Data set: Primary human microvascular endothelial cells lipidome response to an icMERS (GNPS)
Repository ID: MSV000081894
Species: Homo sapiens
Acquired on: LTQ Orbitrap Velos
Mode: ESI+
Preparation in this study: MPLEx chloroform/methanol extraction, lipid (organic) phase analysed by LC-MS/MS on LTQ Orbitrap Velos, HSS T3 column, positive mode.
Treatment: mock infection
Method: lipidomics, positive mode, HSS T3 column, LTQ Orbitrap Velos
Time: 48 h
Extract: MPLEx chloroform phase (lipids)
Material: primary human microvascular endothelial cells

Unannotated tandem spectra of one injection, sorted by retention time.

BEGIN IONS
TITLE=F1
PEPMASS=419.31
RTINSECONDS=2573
85.0850 11
141.1403 9
148.9841 73
191.1711 6
261.1042 13
275.1121 100
289.1849 15
293.1725 26
303.2623 5
307.1635 7
361.3411 7
363.3902 10
401.4051 69
402.3284 9
END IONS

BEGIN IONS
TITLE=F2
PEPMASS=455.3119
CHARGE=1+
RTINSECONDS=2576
155.0971 14
216.2190 42
217.2554 23
245.2221 28
315.2722 16
329.2277 16
399.1835 96
400.2602 15
409.4972 16
413.4949 35
423.4713 16
436.7001 19
437.4537 100
438.4516 38
END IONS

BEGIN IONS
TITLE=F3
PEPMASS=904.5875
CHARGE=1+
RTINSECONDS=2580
283.1686 26
286.9805 49
627.7540 18
645.6847 56
665.5376 22
718.5340 20
719.6366 27
817.6879 29
819.7818 26
841.6276 18
846.1547 22
869.6904 20
886.7875 100
887.6953 88
END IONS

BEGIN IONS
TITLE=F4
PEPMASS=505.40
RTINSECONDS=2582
149.1490 3
377.4513 4
393.3017 4
407.4195 4
431.4419 3
445.5013 10
447.5115 8
448.3784 13
449.3148 46
460.5225 3
469.4795 11
487.4830 100
488.4468 10
497.0920 3
END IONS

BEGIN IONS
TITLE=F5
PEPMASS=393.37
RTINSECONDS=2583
95.0850 24
97.1006 21
109.1007 37
111.1164 23
113.0591 16
123.1165 41
137.1322 41
151.1477 22
155.1064 12
165.1273 13
165.1635 17
183.1375 47
375.3614 33
393.3672 100
END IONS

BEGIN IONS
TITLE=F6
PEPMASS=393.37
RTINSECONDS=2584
151.1309 8
165.2148 10
225.1557 10
239.2883 8
249.2417 9
267.2943 10
281.3122 16
295.2616 12
309.3046 16
337.3085 13
347.3908 10
357.3556 14
375.3435 100
376.2642 39
END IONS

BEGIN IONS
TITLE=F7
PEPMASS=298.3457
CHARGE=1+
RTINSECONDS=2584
297.3340 11
298.2189 5
298.2610 1
298.3098 100
298.3456 90
END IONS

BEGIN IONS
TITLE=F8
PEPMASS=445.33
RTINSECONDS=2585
109.1008 2
132.1379 100
149.0229 8
149.0595 3
193.0855 7
314.3408 38
333.2751 7
377.3168 2
389.2211 10
427.3549 3
END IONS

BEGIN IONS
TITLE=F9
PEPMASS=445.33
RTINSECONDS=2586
132.1535 100
139.0697 62
141.0914 32
149.0384 11
287.1994 26
289.2140 42
305.2070 15
307.1899 64
333.2751 27
387.3068 10
389.2602 38
427.3641 68
428.4995 14
429.2435 17
END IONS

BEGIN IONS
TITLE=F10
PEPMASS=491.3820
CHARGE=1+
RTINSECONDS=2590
123.1496 7
264.2714 4
394.4701 4
417.4178 6
431.4666 7
433.3838 10
435.3477 5
445.5287 7
446.4150 5
455.4629 10
459.4048 4
461.5580 4
473.4713 100
474.4356 12
END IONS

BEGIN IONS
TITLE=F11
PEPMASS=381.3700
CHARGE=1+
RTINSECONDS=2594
151.1652 5
212.9647 4
241.2250 7
255.3009 6
269.2477 14
283.2536 7
297.3213 15
311.3357 6
321.2991 4
325.2099 45
345.4013 13
353.3339 16
363.3725 100
364.3270 11
END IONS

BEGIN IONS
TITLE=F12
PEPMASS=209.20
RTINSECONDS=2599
139.1404 9
149.0307 100
151.1500 5
163.1495 3
167.0370 60
189.9945 3
191.0802 97
END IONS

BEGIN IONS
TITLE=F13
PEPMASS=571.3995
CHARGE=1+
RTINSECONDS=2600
233.1721 9
389.4549 8
459.2751 8
490.4165 10
508.5075 7
511.6128 7
513.5308 14
515.3887 52
527.5831 8
528.3676 7
552.5842 24
553.4750 100
554.5703 33
563.0985 33
END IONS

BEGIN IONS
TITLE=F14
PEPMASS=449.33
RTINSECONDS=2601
85.1020 7
123.0892 14
141.1825 9
142.1427 7
165.1053 7
291.2700 8
307.3028 8
308.2216 15
309.2672 15
391.3506 13
393.2777 10
413.4059 11
431.3867 100
432.4825 7
END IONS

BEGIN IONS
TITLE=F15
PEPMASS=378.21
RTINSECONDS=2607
71.0463 12
95.1154 14
99.1126 18
109.0906 7
111.0841 17
113.0524 9
121.1206 8
157.1337 9
167.1833 7
192.1776 8
320.6659 8
333.2942 10
360.4025 100
361.2907 28
END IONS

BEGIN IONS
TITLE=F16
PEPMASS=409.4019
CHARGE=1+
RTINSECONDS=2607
95.0851 52
97.1006 62
109.1009 81
111.1163 50
121.1007 30
123.1164 100
125.1320 23
135.1167 26
137.1322 47
149.1321 27
151.1477 34
163.1481 22
165.1638 22
391.3916 31
END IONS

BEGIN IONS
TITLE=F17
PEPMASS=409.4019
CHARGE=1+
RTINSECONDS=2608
123.1535 5
125.1304 3
139.1154 3
237.2551 2
253.3045 2
255.3097 5
309.3239 3
349.4116 3
351.4109 3
353.3469 3
367.2893 5
391.4220 100
392.4055 8
409.4013 15
END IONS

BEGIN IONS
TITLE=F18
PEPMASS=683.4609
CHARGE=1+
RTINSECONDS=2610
253.1587 4
309.3369 7
314.3855 12
370.4398 60
567.4479 5
571.5601 5
609.5922 6
623.6403 4
627.5892 6
638.7634 7
648.6078 5
664.6057 11
665.7043 47
666.3422 100
END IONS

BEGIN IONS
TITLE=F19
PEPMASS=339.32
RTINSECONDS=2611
95.1089 3
97.1187 4
185.2154 5
199.2033 4
213.0905 6
227.2432 6
241.2569 5
255.1579 6
269.1778 8
283.1875 7
303.2519 16
304.3501 5
321.2860 100
322.3275 15
END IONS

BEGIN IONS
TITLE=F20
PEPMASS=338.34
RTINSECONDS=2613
109.1308 5
111.1396 4
125.1366 5
149.1196 3
170.1332 3
198.2189 5
212.2646 5
223.1429 3
226.2705 6
240.2081 9
265.2676 3
268.2607 9
320.2942 11
321.3261 100
END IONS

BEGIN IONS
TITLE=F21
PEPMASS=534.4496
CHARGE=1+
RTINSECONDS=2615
139.1024 5
266.3175 5
447.5379 5
458.5108 7
474.5710 13
476.5807 17
477.6830 13
478.5468 10
479.4144 7
498.5554 8
499.5665 6
502.3787 5
516.5298 100
517.5073 44
END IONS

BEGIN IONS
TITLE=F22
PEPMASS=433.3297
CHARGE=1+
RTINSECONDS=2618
85.0997 47
99.1172 17
127.1067 65
141.0992 76
149.0240 41
195.0551 6
275.1031 100
289.0894 100
293.1375 33
307.1843 29
321.0202 3
349.4197 3
363.4220 3
415.4205 18
END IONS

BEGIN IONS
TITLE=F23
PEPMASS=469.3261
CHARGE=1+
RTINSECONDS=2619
329.1548 100
330.2150 30
339.3405 8
368.3899 17
369.3720 8
413.3169 14
423.4343 8
450.5078 14
451.4104 58
452.4046 38
END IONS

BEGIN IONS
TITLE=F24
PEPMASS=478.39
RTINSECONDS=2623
210.1754 6
242.2920 3
308.3464 21
338.3619 2
404.3889 4
406.4549 7
420.4297 3
422.4354 3
433.2447 100
442.5334 3
459.6690 5
460.4496 34
461.3510 12
462.5395 12
END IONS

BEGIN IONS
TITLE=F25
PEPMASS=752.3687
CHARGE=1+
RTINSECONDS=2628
184.0513 100
392.2246 9
444.2537 7
481.3581 7
611.4509 13
676.4498 10
678.5496 7
689.4852 9
691.7708 7
692.5137 8
693.5179 8
706.7156 8
734.5549 33
735.6507 23
END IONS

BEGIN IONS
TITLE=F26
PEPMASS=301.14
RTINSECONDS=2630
105.1216 2
111.9009 2
217.1234 3
240.2320 7
282.3151 4
283.2872 2
301.1398 100
END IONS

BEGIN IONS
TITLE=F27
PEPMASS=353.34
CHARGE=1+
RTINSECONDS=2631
95.0850 59
97.1007 54
107.0853 14
109.1007 64
111.1164 46
121.1007 14
123.1164 44
135.1167 21
149.1318 24
151.1476 20
191.1793 18
285.2782 32
317.3197 16
335.3293 100
END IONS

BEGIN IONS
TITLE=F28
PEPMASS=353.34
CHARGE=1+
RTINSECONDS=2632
95.1021 7
99.1345 6
111.1201 7
123.1668 9
265.2825 6
267.2674 6
279.3190 6
285.3158 61
295.1933 12
297.3337 8
307.3711 10
309.3782 6
311.3750 17
335.3818 100
END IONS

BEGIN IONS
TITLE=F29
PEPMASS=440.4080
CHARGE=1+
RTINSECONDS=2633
123.1166 2
283.2626 11
300.2888 15
340.3200 56
384.3461 3
440.4087 100
END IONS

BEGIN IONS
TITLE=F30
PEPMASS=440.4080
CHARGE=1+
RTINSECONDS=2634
283.2715 12
300.3101 20
340.3498 100
341.3699 2
384.2975 7
422.4113 5
423.3902 6
END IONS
